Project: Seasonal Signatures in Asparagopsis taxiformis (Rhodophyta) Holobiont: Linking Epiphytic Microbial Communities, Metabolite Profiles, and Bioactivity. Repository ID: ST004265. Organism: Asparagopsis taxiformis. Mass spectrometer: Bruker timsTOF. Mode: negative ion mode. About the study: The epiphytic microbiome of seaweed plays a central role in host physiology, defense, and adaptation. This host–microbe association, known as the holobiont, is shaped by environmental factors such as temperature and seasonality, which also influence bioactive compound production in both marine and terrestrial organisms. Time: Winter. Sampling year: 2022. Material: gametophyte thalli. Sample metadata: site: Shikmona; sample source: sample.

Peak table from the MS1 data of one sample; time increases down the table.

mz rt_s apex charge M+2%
362.7524 363 8.8e3 - -
516.6577 363 5.0e3 - -
171.1391 363 4.9e3 - -
518.6563 363 4.0e3 - -
358.7564 363 3.9e3 - -
514.6599 363 3.8e3 - -
361.2423 364 3.8e3 - -
227.1291 365 8.6e3 - -
218.9316 367 5.7e3 - -
754.9220 367 3.7e3 - -
211.1706 368 4.6e3 - -
277.1813 369 4.1e5 1 2
732.9397 369 3.0e4 1 -
812.8658 369 6.8e3 - -
814.8634 369 6.6e3 1 -
194.0826 369 6.3e3 - -
460.6716 373 1.2e4 - -
458.6737 373 7.6e3 - -
462.6692 373 6.8e3 - -
206.1553 374 5.2e3 - -
326.9066 376 1.3e4 1 40
197.1185 376 6.9e3 - -
235.1219 377 2.0e4 1 -
221.1549 377 1.3e4 1 -
153.1285 377 1.0e4 - -
399.1202 377 8.9e3 - -
420.6595 377 6.8e3 - -
324.9084 377 5.9e3 - -
292.1923 377 5.5e3 - -
352.2132 377 3.7e3 - -
206.9502 378 7.3e3 - -
222.0775 379 3.6e3 - -
292.7649 380 1.0e4 - -
294.7626 380 9.1e3 - -
223.0288 380 7.7e3 - -
239.0600 380 3.9e3 - -
228.9321 381 8.5e3 - -
418.6615 381 7.3e3 - -
188.9396 382 1.6e4 - -
122.9677 385 6.4e3 - -
294.9042 385 5.8e3 - -
334.8967 386 6.5e3 - -
223.1342 389 1.1e4 - -
185.1548 393 4.4e3 - -
178.8444 393 3.8e3 - -
138.9402 396 4.8e4 - -
140.9381 396 4.1e4 - -
124.9245 396 4.1e4 - -
446.7100 396 1.7e4 - -
432.6942 396 1.4e4 - -
444.7119 396 1.2e4 - -
448.7082 396 1.2e4 - -
384.6908 396 1.2e4 - -
388.6867 396 1.0e4 - -
434.6923 396 9.5e3 - -
430.6962 396 9.1e3 - -
126.9222 397 3.8e4 - -
386.6885 397 1.6e4 - -
527.2535 397 8.8e3 - -
326.9243 397 3.9e3 - -
445.1871 399 7.4e4 1 5
734.9557 399 1.1e4 1 -
265.1087 399 1.0e4 - -
425.1585 399 7.5e3 - -
145.0508 399 5.8e3 - -
513.0786 399 5.2e3 - -
431.1712 399 4.5e3 - -
466.6150 399 3.8e3 - -
115.0404 399 3.7e3 - -
468.6133 399 3.6e3 - -
465.0928 399 3.6e3 - -
328.9220 400 8.5e3 - -
297.1535 400 6.4e3 - -
330.9206 400 4.2e3 - -
240.7519 402 5.6e4 - -
238.7539 402 5.6e4 - -
586.5190 402 2.6e4 - -
584.5208 402 2.0e4 - -
588.5167 402 1.8e4 - -
424.6681 402 1.8e4 - -
242.7499 402 1.7e4 - -
236.7558 402 1.7e4 - -
265.1484 402 1.4e4 - -
422.6697 402 1.3e4 - -
426.6658 402 1.1e4 - -
344.7596 402 9.0e3 - -
346.7577 402 8.5e3 - -
582.5234 402 7.3e3 - -
590.5145 402 6.6e3 - -
442.6781 402 4.8e3 - -
858.8356 404 2.1e4 1 -
291.2001 406 5.6e3 - -
211.1340 410 5.3e4 1 -
167.1441 410 1.4e4 - -
154.0634 410 9.4e3 - -
395.2440 410 5.4e3 - -
255.1967 410 4.8e3 - -
526.7361 411 3.8e3 - -
594.9638 413 4.7e3 - -
311.1691 415 1.7e4 1 -
270.1409 415 4.8e3 2 -
236.7559 417 6.2e3 - -
276.7997 419 2.4e4 - -
238.7539 419 2.0e4 - -
240.7518 419 1.9e4 - -
422.7387 419 8.8e3 - -
591.0484 419 5.9e3 1 -
309.1743 419 5.7e3 - -
242.7498 419 5.5e3 - -
750.9055 420 1.6e4 1 34
424.7368 420 9.5e3 - -
305.2161 421 4.6e3 - -
199.1706 422 1.9e4 1 -
344.8285 422 6.9e3 - -
555.2852 426 4.2e4 1 9
277.1488 426 8.3e3 2 -
577.2667 426 6.5e3 1 -
470.7251 427 2.8e4 1 -
794.8558 427 6.2e3 1 107
269.2128 427 4.6e3 - -
325.1846 430 2.0e4 1 -
714.9287 430 1.0e4 - -
618.4901 430 4.2e3 - -
616.4925 430 3.7e3 - -
284.1564 432 5.4e3 - -
293.1778 434 7.8e3 - -
421.2264 435 5.4e4 1 -
343.1917 435 1.9e4 1 -
384.6728 436 5.8e3 - -
386.6704 436 4.1e3 - -
382.6748 436 4.0e3 - -
295.2285 438 3.9e3 - -
200.8380 441 5.5e3 - -
485.2827 443 5.0e3 - -
339.2004 445 1.8e4 1 -
325.2750 445 6.1e3 - -
225.1863 445 4.3e3 - -
463.2916 447 3.8e3 - -
606.9983 449 3.5e3 - -
213.1863 450 8.2e3 - -
337.2057 450 3.7e3 - -
653.3760 451 6.8e3 - -
713.3972 451 4.2e3 - -
325.2750 453 6.7e3 - -
844.8569 453 3.9e3 - -
716.9442 455 2.0e4 1 -
738.9277 455 3.6e3 - -
297.2440 459 1.8e4 1 -
473.2827 459 1.3e4 1 -
476.3419 461 3.8e3 - -
876.8020 463 5.1e3 1 38
768.8722 464 3.7e3 - -
299.2021 465 1.9e4 1 -
826.8808 465 7.2e3 1 100
746.9551 468 1.8e4 1 -
289.0101 468 7.8e3 - -
357.2550 468 3.8e3 - -
782.9319 470 1.9e4 1 31
874.8677 470 7.4e3 1 -
453.1876 472 1.0e4 1 -
239.2020 472 9.6e3 - -
609.0143 472 4.9e3 - -
233.1551 473 2.8e4 1 -
542.9617 473 1.9e4 - -
544.9592 473 1.4e4 - -
528.9461 473 8.0e3 - -
540.9639 473 7.7e3 - -
391.2493 473 7.7e3 - -
530.9445 473 6.3e3 - -
247.1706 473 3.9e3 - -
255.2333 474 4.8e4 1 -
227.2020 479 2.2e5 1 1
301.2176 479 5.3e3 - -
551.3442 481 3.8e4 - -
535.2872 481 3.8e3 - -
840.8249 483 1.8e4 1 -
876.8019 484 4.2e3 - -
393.2649 485 6.8e3 1 -
277.2176 485 4.9e3 - -
491.3229 487 4.9e4 1 -
552.3478 487 1.2e4 1 -
513.3048 487 1.2e4 1 -
250.1453 487 8.5e3 - -
537.3286 487 7.4e3 1 -
527.2997 488 7.8e3 1 38
431.6891 490 4.4e3 - -
732.8957 495 4.7e3 - -
784.9463 496 5.6e3 1 41
748.9706 496 5.0e3 - -
205.1600 497 2.3e5 1 1
517.3385 497 4.4e3 - -
577.3599 497 3.8e3 - -
253.2178 500 1.7e5 1 -
291.1972 502 2.6e4 1 -
281.2490 502 1.1e4 1 -
491.3745 502 4.4e3 - -
535.1703 504 4.3e3 - -
303.2333 506 1.4e4 1 -
293.0550 507 4.0e4 1 92
431.6887 507 1.0e4 - -
429.6905 507 8.8e3 - -
433.6866 507 7.6e3 - -
229.1599 507 7.4e3 - -
635.2816 507 6.4e3 1 -
184.8638 507 3.7e3 - -
241.2174 508 1.4e5 1 -
872.8511 510 1.4e4 1 -
800.8971 510 1.3e4 - -
908.8279 510 1.1e4 - -
802.8948 510 9.0e3 - -
465.3137 510 7.0e3 1 -
353.3065 512 2.9e4 1 -
414.9066 512 5.5e3 - -
910.8242 512 4.1e3 - -
1000.7635 512 4.0e3 - -
429.2474 512 3.7e3 - -
279.2332 513 7.3e4 1 -
525.3434 514 3.8e3 - -
433.3327 515 3.8e3 - -
301.2176 519 1.1e4 - -
764.9208 520 1.0e4 1 -
439.3067 521 1.4e4 1 -
892.8331 521 5.0e3 - -
484.3059 523 4.1e3 - -
395.2444 524 6.6e3 - -
305.1978 525 6.5e4 - -
352.3222 525 1.8e4 1 -
412.3435 525 1.6e4 1 -
351.2908 525 1.4e4 1 -
307.1959 525 5.2e3 - -
267.2332 527 3.7e4 1 -
690.2834 527 1.1e4 1 -
641.0400 527 4.9e3 - -
355.0566 528 1.5e4 1 -
685.3710 528 9.0e3 - -
284.2600 528 3.8e3 - -
428.3378 530 1.3e4 1 -
350.3069 530 1.0e4 1 -
534.3032 530 4.1e3 - -
368.3171 530 3.7e3 - -
372.9632 531 4.7e5 1 49
370.9653 531 2.5e5 1 -
305.2489 531 7.1e3 1 -
393.0937 531 5.7e3 - -
233.1913 531 4.3e3 - -
728.9441 536 8.8e3 1 -
672.2932 536 3.9e3 1 -
255.2332 537 2.6e6 1 2
418.9514 537 7.7e4 1 99
585.5284 537 2.8e4 1 13
345.0721 537 1.7e4 - -
323.2206 537 6.1e3 - -
337.2360 537 6.0e3 - -
295.2261 537 5.6e3 - -
561.4378 537 5.0e3 - -
729.6250 537 4.5e3 - -
313.1919 537 4.3e3 - -
856.8561 537 3.9e3 - -
658.2772 537 3.8e3 - -
663.5049 537 3.7e3 - -
743.4583 539 1.5e4 - -
516.2883 541 3.9e3 1 -
699.3863 541 3.6e3 1 -
680.3178 543 4.2e3 1 -
700.3242 544 2.7e4 - -
683.3915 545 5.1e3 - -
303.2333 547 2.1e4 1 -
671.4273 547 4.1e3 - -
281.2489 549 7.3e5 1 2
655.4218 549 1.1e5 1 11
691.3981 549 2.8e4 1 39
611.5438 549 1.0e4 1 -
467.2316 549 4.7e3 - -
495.3691 549 3.9e3 - -
295.2645 551 1.5e4 - -
460.3796 551 9.0e3 - -
506.3848 551 9.0e3 - -
496.3616 551 4.4e3 - -
331.0567 551 4.2e3 - -
461.3636 553 5.8e3 - -
477.3586 553 4.4e3 - -
491.3744 554 1.7e4 - -
126.9051 556 1.2e6 - -
172.9105 556 7.6e4 - -
695.3119 556 3.8e4 1 -
681.2958 556 1.5e4 1 -
186.9264 556 1.4e4 - -
499.3637 556 4.2e3 - -
288.7786 558 1.2e4 - -
766.9355 558 4.9e3 - -
469.2870 558 4.7e3 - -
415.3063 560 6.6e3 - -
730.9602 560 5.2e3 - -
443.2422 561 4.5e4 1 -
307.2646 561 2.2e4 - -
409.2648 561 1.3e4 1 -
510.2629 561 4.1e3 - -
269.2489 565 1.7e5 1 2
467.2867 565 3.5e4 1 -
599.5439 565 4.0e3 - -
407.2655 567 1.2e5 1 -
445.2397 567 2.1e4 1 14
453.2711 569 2.6e4 1 13
479.3745 571 1.9e5 1 -
465.3586 571 3.3e4 - -
491.3746 571 1.4e4 1 -
672.2936 571 1.2e4 - -
658.2777 573 1.8e4 1 -
470.9696 574 5.7e3 - -
297.2794 574 4.0e3 - -
765.4829 576 1.1e4 - -
323.2598 576 6.6e3 - -
395.3167 578 9.3e3 - -
242.1766 580 1.2e4 - -
567.3905 580 1.2e4 1 -
157.1236 580 9.1e3 - -
308.2604 580 3.9e3 - -
295.2646 582 1.4e5 1 -
309.2802 582 2.5e4 - -
387.3118 582 8.7e3 - -
339.3272 584 1.4e4 1 -
223.0284 584 7.6e3 - -
498.8597 586 2.9e4 - -
369.3011 586 2.1e4 1 -
500.8579 586 1.5e4 - -
496.8618 586 1.5e4 - -
476.2757 588 7.0e3 1 -
556.3008 588 4.7e3 1 -
686.3082 589 1.7e5 1 6
700.3239 589 1.0e5 1 6
516.2879 589 1.7e4 1 -
640.3030 589 1.3e4 1 -
527.3952 589 1.1e4 - -
676.2776 589 7.0e3 1 35
496.2815 589 5.9e3 1 -
405.0370 589 4.9e3 - -
680.3172 589 4.9e3 1 -
391.0213 589 4.9e3 - -
493.3532 589 4.8e3 - -
332.2969 589 4.4e3 - -
658.2773 591 3.5e4 1 7
672.2928 591 2.4e4 1 -
365.3424 591 2.0e4 1 -
488.2567 591 5.5e3 - -
473.2825 591 4.7e3 - -
612.2717 591 3.8e3 1 -
697.4065 593 4.3e3 - -
283.2644 595 8.1e5 1 2
613.5597 595 2.2e4 1 -
503.3736 597 4.4e3 - -
505.3886 597 3.8e3 - -
581.4054 599 4.2e4 1 -
476.3384 601 4.8e3 - -
309.2802 602 4.1e4 1 -
445.3687 604 3.0e4 1 -
625.3865 606 6.5e3 - -
507.4053 608 8.3e3 - -
679.3969 610 9.8e3 - -
451.2932 612 1.3e4 1 -
405.2863 612 8.6e3 1 -
720.2947 612 6.4e3 - -
216.8331 612 6.0e3 - -
441.2630 612 5.6e3 - -
328.2858 612 4.5e3 - -
693.4121 614 1.1e4 - -
832.3238 614 5.2e3 - -
575.4719 614 3.9e3 - -
124.9245 616 1.1e4 - -
310.2780 616 1.0e4 - -
126.9221 616 9.2e3 - -
389.3094 618 2.4e5 1 6
311.2961 618 7.6e3 - -
375.2938 619 9.6e4 1 6
697.4068 619 2.8e4 1 -
699.4210 619 1.2e4 1 -
491.3740 619 1.1e4 - -
112.9857 621 2.2e4 - -
395.3897 621 1.0e4 1 -
407.3532 621 6.4e3 - -
947.5896 621 4.1e3 - -
686.3090 623 8.3e4 - -
700.3247 623 4.9e4 - -
655.4221 625 4.8e4 1 11
609.4378 625 3.5e4 1 -
297.2806 625 1.1e4 - -
657.4762 625 8.1e3 1 -
323.2961 625 7.2e3 1 -
351.2032 625 4.1e3 1 -
737.4020 625 4.1e3 - -
663.3655 627 2.0e4 1 16
681.4125 627 1.3e4 1 -
591.4636 627 7.7e3 - -
663.4879 627 7.1e3 - -
461.3634 629 7.5e3 - -
605.4791 629 5.9e3 1 -
185.0609 629 4.9e3 - -
625.3884 629 4.0e3 1 -
519.3909 631 3.1e5 1 13
365.2653 631 4.2e3 - -
297.0477 631 4.2e3 - -
